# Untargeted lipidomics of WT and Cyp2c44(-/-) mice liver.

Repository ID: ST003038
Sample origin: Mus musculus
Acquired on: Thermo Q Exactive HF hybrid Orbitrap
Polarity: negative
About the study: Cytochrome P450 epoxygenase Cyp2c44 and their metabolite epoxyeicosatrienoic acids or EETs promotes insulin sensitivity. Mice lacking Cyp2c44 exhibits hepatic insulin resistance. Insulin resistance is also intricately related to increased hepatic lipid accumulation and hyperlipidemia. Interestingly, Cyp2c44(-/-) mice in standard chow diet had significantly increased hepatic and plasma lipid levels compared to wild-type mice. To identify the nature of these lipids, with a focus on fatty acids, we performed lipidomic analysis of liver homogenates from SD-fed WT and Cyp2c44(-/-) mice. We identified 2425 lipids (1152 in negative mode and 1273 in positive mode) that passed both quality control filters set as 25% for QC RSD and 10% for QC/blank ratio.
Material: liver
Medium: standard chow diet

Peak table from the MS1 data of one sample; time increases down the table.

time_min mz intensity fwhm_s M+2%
9.29 714.626 1.0e5 6 -
9.31 888.671 1.3e6 6 -
9.31 756.592 1.2e6 5 -
9.31 835.648 6.9e5 5 46
9.31 913.664 6.9e5 6 -
9.31 1002.753 6.3e5 7 -
9.31 763.717 5.6e5 5 -
9.31 1479.284 4.9e5 6 -
9.31 976.740 4.1e5 5 -
9.31 211.671 3.5e5 6 -
9.31 801.771 2.2e5 8 -
9.31 931.727 2.0e5 7 -
9.31 948.869 1.0e5 6 -
9.31 273.098 9.8e4 9 -
9.33 761.740 1.2e6 5 -
9.33 239.060 1.1e6 17 -
9.33 313.079 9.5e5 19 15
9.33 862.655 9.2e5 5 -
9.33 668.577 8.9e5 5 -
9.33 1018.743 8.8e5 5 -
9.33 757.624 8.1e5 5 -
9.33 669.580 7.7e5 5 -
9.33 704.621 6.9e5 6 -
9.33 708.615 6.9e5 9 -
9.33 733.743 6.6e5 4 -
9.33 766.540 6.6e5 17 -
9.33 790.540 5.9e5 17 14
9.33 746.593 5.4e5 5 -
9.33 223.029 4.9e5 17 -
9.33 703.697 4.8e5 8 19
9.33 915.690 4.4e5 5 -
9.33 873.828 3.9e5 6 -
9.33 830.596 3.8e5 9 -
9.33 632.596 3.7e5 5 -
9.33 730.576 3.5e5 6 -
9.33 903.839 3.1e5 8 -
9.33 889.818 2.7e5 6 -
9.33 1454.269 2.7e5 7 -
9.33 854.593 2.6e5 8 -
9.33 803.565 2.5e5 9 -
9.33 784.624 2.3e5 6 -
9.33 674.231 2.3e5 5 -
9.33 931.869 2.1e5 15 -
9.33 919.831 2.0e5 5 -
9.33 827.789 2.0e5 5 -
9.33 805.582 1.9e5 9 -
9.33 871.810 1.8e5 5 -
9.33 803.750 1.8e5 8 -
9.33 1010.762 1.7e5 6 -
9.33 697.618 1.6e5 12 -
9.33 987.893 1.6e5 6 -
9.33 579.573 1.5e5 9 -
9.33 905.857 1.5e5 13 -
9.33 714.508 1.5e5 7 -
9.33 891.839 1.4e5 9 -
9.33 901.900 1.3e5 5 -
9.33 957.738 1.3e5 8 -
9.33 297.048 1.2e5 17 -
9.33 929.851 1.2e5 8 -
9.33 875.804 1.2e5 7 -
9.33 729.714 1.2e5 10 -
9.33 810.530 1.1e5 16 -
9.33 241.057 1.0e5 19 -
9.33 778.563 9.9e4 6 -
9.33 977.873 9.7e4 5 -
9.34 1028.770 1.4e6 8 -
9.34 642.560 1.3e6 5 -
9.34 817.803 1.2e6 7 17
9.34 815.787 7.6e5 6 -
9.34 978.754 6.7e5 5 -
9.34 847.813 6.6e5 5 -
9.34 593.588 5.5e5 6 -
9.34 891.720 5.2e5 5 -
9.34 833.796 4.8e5 5 -
9.34 826.634 4.5e5 4 -
9.34 607.605 4.4e5 13 -
9.34 1467.283 4.4e5 5 -
9.34 861.827 4.0e5 6 -
9.34 945.889 3.2e5 6 -
9.34 913.860 2.2e5 5 -
9.34 959.903 1.6e5 10 -
9.34 943.870 1.6e5 9 -
9.34 933.738 1.5e5 15 -
9.34 633.619 1.2e5 15 -
9.34 507.515 1.2e5 6 -
9.37 800.618 1.1e6 5 -
9.37 859.230 3.9e5 6 -
9.38 214.924 8.9e5 6 -
9.38 214.930 8.3e5 5 -
9.38 849.663 7.4e5 5 40
9.38 927.679 7.1e5 6 -
9.38 1054.784 5.2e5 5 -
9.38 829.803 5.0e5 7 -
9.38 215.174 4.6e5 6 -
9.38 215.181 4.3e5 5 -
9.38 728.641 1.9e5 7 -
9.38 986.762 1.5e5 6 -
9.40 709.610 5.3e5 5 -
9.40 831.819 4.3e5 7 -
9.40 718.636 3.9e5 5 -
